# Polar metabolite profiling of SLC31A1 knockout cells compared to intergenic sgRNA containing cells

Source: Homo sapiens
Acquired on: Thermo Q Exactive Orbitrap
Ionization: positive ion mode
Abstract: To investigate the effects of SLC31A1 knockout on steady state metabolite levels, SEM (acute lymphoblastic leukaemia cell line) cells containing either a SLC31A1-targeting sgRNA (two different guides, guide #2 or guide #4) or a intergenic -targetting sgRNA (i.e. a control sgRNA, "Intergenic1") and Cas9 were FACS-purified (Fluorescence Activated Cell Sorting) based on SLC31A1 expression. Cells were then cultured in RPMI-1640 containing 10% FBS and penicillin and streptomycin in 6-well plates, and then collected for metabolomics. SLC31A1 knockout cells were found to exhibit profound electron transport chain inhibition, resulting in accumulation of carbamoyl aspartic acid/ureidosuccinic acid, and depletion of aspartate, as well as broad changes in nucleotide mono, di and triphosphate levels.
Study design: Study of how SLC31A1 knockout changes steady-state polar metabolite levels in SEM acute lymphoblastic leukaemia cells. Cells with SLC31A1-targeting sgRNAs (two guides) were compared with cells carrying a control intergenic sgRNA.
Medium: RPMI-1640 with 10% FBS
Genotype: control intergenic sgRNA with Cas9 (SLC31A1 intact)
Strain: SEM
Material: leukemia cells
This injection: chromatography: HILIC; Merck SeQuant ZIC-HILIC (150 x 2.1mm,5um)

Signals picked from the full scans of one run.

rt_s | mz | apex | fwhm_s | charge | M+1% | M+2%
618 | 143.082 | 3.4e5 | 60 | - | - | -
618 | 189.087 | 3.0e5 | 22 | - | - | -
618 | 253.082 | 2.6e5 | 25 | - | - | -
619 | 245.113 | 2.1e6 | 13 | 1 | 13 | -
619 | 608.088 | 2.0e6 | 14 | 1 | 21 | -
619 | 242.066 | 1.8e6 | 32 | - | - | -
619 | 138.055 | 1.1e6 | 16 | - | - | -
619 | 167.068 | 1.1e6 | 20 | - | - | -
619 | 305.097 | 7.5e5 | 33 | - | - | -
619 | 188.053 | 6.1e5 | 10 | - | - | -
619 | 263.076 | 6.0e5 | 14 | - | - | -
619 | 360.139 | 4.3e5 | 13 | - | - | -
619 | 630.069 | 4.1e5 | 13 | - | - | -
619 | 244.048 | 3.8e5 | 17 | - | - | -
619 | 271.092 | 3.7e5 | 35 | - | - | -
619 | 377.158 | 3.4e5 | 13 | - | - | -
619 | 266.123 | 2.7e5 | 28 | - | - | -
619 | 324.059 | 2.3e5 | 8 | - | - | -
619 | 615.152 | 2.2e5 | 8 | - | - | -
620 | 227.066 | 4.6e5 | 10 | - | - | -
620 | 212.084 | 3.7e5 | 16 | - | - | -
620 | 166.058 | 2.7e5 | 16 | - | - | -
620 | 217.071 | 2.4e5 | 17 | - | - | -
621 | 212.055 | 1.9e6 | 27 | 1 | 11 | -
621 | 196.082 | 9.5e5 | 16 | - | - | -
621 | 166.081 | 6.1e5 | 13 | - | - | -
621 | 207.097 | 3.1e5 | 24 | - | - | -
621 | 277.055 | 2.6e5 | 9 | - | - | -
622 | 252.048 | 7.1e5 | 13 | - | - | -
622 | 229.082 | 4.2e5 | 24 | - | - | -
622 | 433.095 | 2.8e5 | 29 | - | - | -
622 | 197.056 | 2.6e5 | 22 | - | - | -
622 | 184.024 | 2.3e5 | 12 | - | - | -
622 | 428.139 | 2.3e5 | 30 | - | - | -
622 | 120.044 | 2.2e5 | 12 | - | - | -
625 | 215.066 | 8.7e5 | 15 | - | - | -
625 | 194.045 | 4.3e5 | 24 | - | - | -
625 | 327.008 | 3.6e5 | 478 | - | - | -
626 | 167.034 | 7.0e5 | 14 | - | - | -
626 | 340.064 | 4.6e5 | 13 | - | - | -
626 | 450.124 | 4.4e5 | 15 | - | - | -
626 | 255.047 | 4.4e5 | 9 | - | - | -
626 | 153.066 | 2.9e5 | 47 | - | - | -
626 | 663.452 | 2.2e5 | 55 | - | - | -
627 | 174.076 | 1.7e6 | 16 | - | - | -
627 | 134.118 | 1.1e6 | 18 | - | - | -
627 | 197.045 | 6.1e5 | 10 | - | - | -
627 | 245.077 | 5.3e5 | 47 | - | - | -
627 | 315.118 | 3.1e5 | 22 | - | - | -
627 | 276.119 | 3.0e5 | 16 | - | - | -
627 | 173.056 | 2.9e5 | 27 | - | - | -
627 | 306.118 | 2.8e5 | 70 | - | - | -
627 | 187.071 | 2.6e5 | 36 | - | - | -
628 | 197.092 | 8.0e5 | 22 | - | - | -
628 | 305.027 | 3.0e5 | 8 | - | - | -
628 | 444.134 | 2.3e5 | 22 | - | - | -
629 | 304.102 | 1.9e6 | 32 | 1 | 13 | -
629 | 171.040 | 8.4e5 | 9 | - | - | -
629 | 190.107 | 7.9e5 | 453 | - | - | -
629 | 212.085 | 3.8e5 | 20 | - | - | -
629 | 319.113 | 3.6e5 | 37 | - | - | -
629 | 225.050 | 3.4e5 | 13 | - | - | -
629 | 360.113 | 2.7e5 | 18 | - | - | -
629 | 365.069 | 2.6e5 | 22 | - | - | -
629 | 137.023 | 2.3e5 | 8 | - | - | -
630 | 231.097 | 2.1e6 | 12 | 1 | 12 | -
630 | 191.066 | 9.8e5 | 14 | - | - | -
630 | 156.065 | 5.9e5 | 18 | - | - | -
630 | 400.087 | 3.5e5 | 18 | - | - | -
630 | 220.045 | 2.9e5 | 12 | - | - | -
632 | 289.053 | 1.4e6 | 10 | 1 | 11 | -
632 | 173.044 | 1.0e6 | 10 | - | - | -
632 | 326.108 | 9.1e5 | 45 | - | - | -
632 | 217.032 | 8.6e5 | 10 | - | - | -
632 | 334.113 | 8.2e5 | 38 | - | - | -
632 | 380.118 | 7.4e5 | 81 | - | - | -
632 | 249.060 | 7.3e5 | 10 | - | - | -
632 | 269.077 | 5.4e5 | 23 | 1 | 28 | -
632 | 185.056 | 4.7e5 | 24 | - | - | -
632 | 299.087 | 4.5e5 | 24 | - | - | -
632 | 155.034 | 3.0e5 | 20 | - | - | -
632 | 452.139 | 2.8e5 | 68 | - | - | -
632 | 269.106 | 2.8e5 | 24 | - | - | -
632 | 349.123 | 2.4e5 | 46 | - | - | -
633 | 260.076 | 1.3e6 | 63 | 1 | 17 | -
633 | 235.092 | 6.8e5 | 27 | - | - | -
633 | 392.118 | 6.6e5 | 69 | - | - | -
633 | 274.092 | 4.6e5 | 85 | - | - | -
633 | 137.064 | 2.2e5 | 22 | - | - | -
634 | 241.031 | 3.2e5 | 12 | - | - | -
635 | 164.055 | 1.8e6 | 10 | - | - | -
635 | 293.098 | 1.6e6 | 39 | - | - | -
635 | 249.045 | 1.4e6 | 12 | - | - | -
635 | 280.102 | 1.2e6 | 66 | - | - | -
635 | 217.082 | 9.5e5 | 12 | - | - | -
635 | 352.104 | 6.3e5 | 16 | - | - | -
635 | 329.097 | 2.7e5 | 85 | - | - | -
636 | 352.123 | 1.2e6 | 31 | 1 | 16 | -
636 | 335.108 | 4.8e5 | 21 | - | - | -
636 | 316.102 | 4.6e5 | 21 | - | - | -
